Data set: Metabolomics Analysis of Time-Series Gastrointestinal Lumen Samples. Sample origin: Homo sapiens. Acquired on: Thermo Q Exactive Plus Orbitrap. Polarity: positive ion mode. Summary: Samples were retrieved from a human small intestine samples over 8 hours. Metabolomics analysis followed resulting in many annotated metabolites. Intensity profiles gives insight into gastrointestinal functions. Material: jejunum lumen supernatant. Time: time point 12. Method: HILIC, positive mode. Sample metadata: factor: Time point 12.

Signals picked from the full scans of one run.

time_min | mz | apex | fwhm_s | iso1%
5.59 | 137.0713 | 6.4e5 | 3 | -
5.59 | 214.1483 | 5.9e5 | 10 | -
5.59 | 556.3314 | 5.0e5 | 3 | -
5.59 | 127.5896 | 4.2e5 | 2 | -
5.59 | 613.3865 | 4.0e5 | 2 | -
5.60 | 124.0822 | 2.2e6 | 1 | -
5.60 | 77.0387 | 1.7e6 | 5 | -
5.60 | 130.0858 | 1.1e6 | 2 | -
5.60 | 123.1000 | 3.7e5 | 3 | -
5.60 | 130.0827 | 1.6e6 | 2 | -
5.60 | 573.3583 | 1.3e6 | 3 | -
5.60 | 493.3045 | 8.1e5 | 3 | -
5.61 | 86.0966 | 7.6e5 | 2 | -
5.62 | 124.3364 | 2.2e6 | 3 | -
5.62 | 125.0002 | 1.3e6 | 3 | -
5.62 | 98.9844 | 1.2e6 | 3 | -
5.62 | 478.3307 | 8.6e5 | 3 | -
5.62 | 124.5843 | 5.1e5 | 2 | -
5.62 | 402.2852 | 2.7e5 | 3 | -
5.62 | 124.5870 | 2.6e5 | 2 | -
5.62 | 184.0738 | 2.2e6 | 3 | -
5.62 | 496.1275 | 2.0e6 | 4 | -
5.62 | 499.4059 | 8.2e5 | 3 | -
5.62 | 479.3358 | 4.5e5 | 3 | -
5.62 | 534.2972 | 3.0e5 | 3 | -
5.63 | 503.3153 | 1.1e6 | 2 | -
5.63 | 358.2712 | 9.1e5 | 3 | -
5.64 | 436.1979 | 2.0e6 | 2 | 27
5.64 | 194.1181 | 7.5e5 | 4 | -
5.64 | 247.1183 | 7.1e5 | 2 | -
5.64 | 552.3794 | 6.1e5 | 1 | -
5.65 | 515.3162 | 2.1e6 | 3 | 22
5.65 | 123.5788 | 1.2e6 | 2 | -
5.65 | 123.5817 | 7.3e5 | 2 | -
5.65 | 386.2545 | 3.6e5 | 1 | -
5.65 | 123.8300 | 3.2e5 | 2 | -
5.65 | 63.9289 | 2.3e6 | 2 | -
5.65 | 218.0816 | 1.7e6 | 3 | -
5.65 | 63.9299 | 9.4e5 | 2 | -
5.65 | 713.2830 | 7.7e5 | 3 | 43
5.65 | 64.0403 | 6.5e5 | 2 | -
5.65 | 143.8443 | 4.4e5 | 2 | -
5.65 | 480.2795 | 4.0e5 | 4 | -
5.65 | 60.0360 | 3.6e5 | 2 | -
5.65 | 144.0917 | 2.5e5 | 2 | -
5.66 | 578.3742 | 1.1e6 | 2 | -
5.66 | 143.8408 | 7.9e5 | 2 | -
5.66 | 462.2685 | 7.6e5 | 5 | 33
5.66 | 498.2900 | 6.2e5 | 3 | 44
5.66 | 214.0317 | 6.0e5 | 7 | -
5.66 | 616.4006 | 5.7e5 | 2 | -
5.66 | 66.1156 | 5.5e5 | 3 | -
5.66 | 353.1027 | 4.0e5 | 2 | -
5.66 | 62.0371 | 4.0e5 | 2 | -
5.66 | 195.1232 | 3.9e5 | 37 | -
5.66 | 580.3291 | 3.4e5 | 3 | 35
5.66 | 480.3329 | 3.3e5 | 2 | -
5.66 | 120.5790 | 3.2e5 | 2 | -
5.66 | 91.0545 | 3.1e5 | 4 | -
5.66 | 579.4025 | 3.1e5 | 2 | -
5.66 | 357.2800 | 2.9e5 | 2 | -
5.66 | 128.0623 | 2.8e5 | 1 | -
5.66 | 596.4278 | 2.8e5 | 2 | -
5.67 | 492.3097 | 2.3e6 | 2 | 26
5.67 | 603.4054 | 2.2e6 | 3 | 37
5.67 | 463.2334 | 7.9e5 | 2 | 26
5.67 | 415.3047 | 6.4e5 | 15 | -
5.67 | 478.2941 | 6.1e5 | 2 | -
5.67 | 480.3098 | 5.3e5 | 2 | -
5.67 | 169.2575 | 5.2e5 | 4 | -
5.67 | 400.3217 | 4.3e5 | 2 | -
5.67 | 382.3112 | 3.5e5 | 2 | -
5.67 | 591.3188 | 3.0e5 | 6 | -
5.67 | 593.3344 | 2.8e5 | 6 | -
5.68 | 448.3070 | 1.1e6 | 7 | 30
5.68 | 481.3110 | 1.1e6 | 2 | -
5.68 | 466.3169 | 1.1e6 | 3 | 29
5.68 | 88.1123 | 9.9e5 | 6 | -
5.68 | 418.3326 | 4.1e5 | 2 | -
5.68 | 470.2660 | 3.9e5 | 3 | -
5.68 | 68.1297 | 3.5e5 | 3 | -
5.68 | 228.1967 | 3.5e5 | 36 | -
5.68 | 84.1261 | 3.1e5 | 3 | -
5.68 | 77.0388 | 1.4e6 | 7 | -
5.68 | 199.0831 | 1.4e6 | 3 | -
5.68 | 102.1280 | 1.1e6 | 11 | -
5.68 | 201.1026 | 8.0e5 | 3 | 23
5.68 | 355.2639 | 5.6e5 | 3 | -
5.68 | 181.0725 | 5.3e5 | 3 | -
5.68 | 326.0385 | 4.5e5 | 3 | -
5.69 | 84.0810 | 6.2e5 | 21 | -
5.69 | 117.0750 | 5.7e5 | 2 | -
5.69 | 490.2924 | 4.6e5 | 3 | -
5.69 | 117.0777 | 3.5e5 | 2 | -
5.70 | 74.0966 | 1.5e6 | 10 | -
5.70 | 160.2010 | 3.8e5 | 2 | -
5.70 | 214.0358 | 3.4e5 | 2 | -
5.71 | 312.1310 | 1.3e6 | 3 | 12
5.71 | 374.2545 | 6.5e5 | 3 | 24
5.71 | 338.3427 | 5.3e5 | 32 | 20
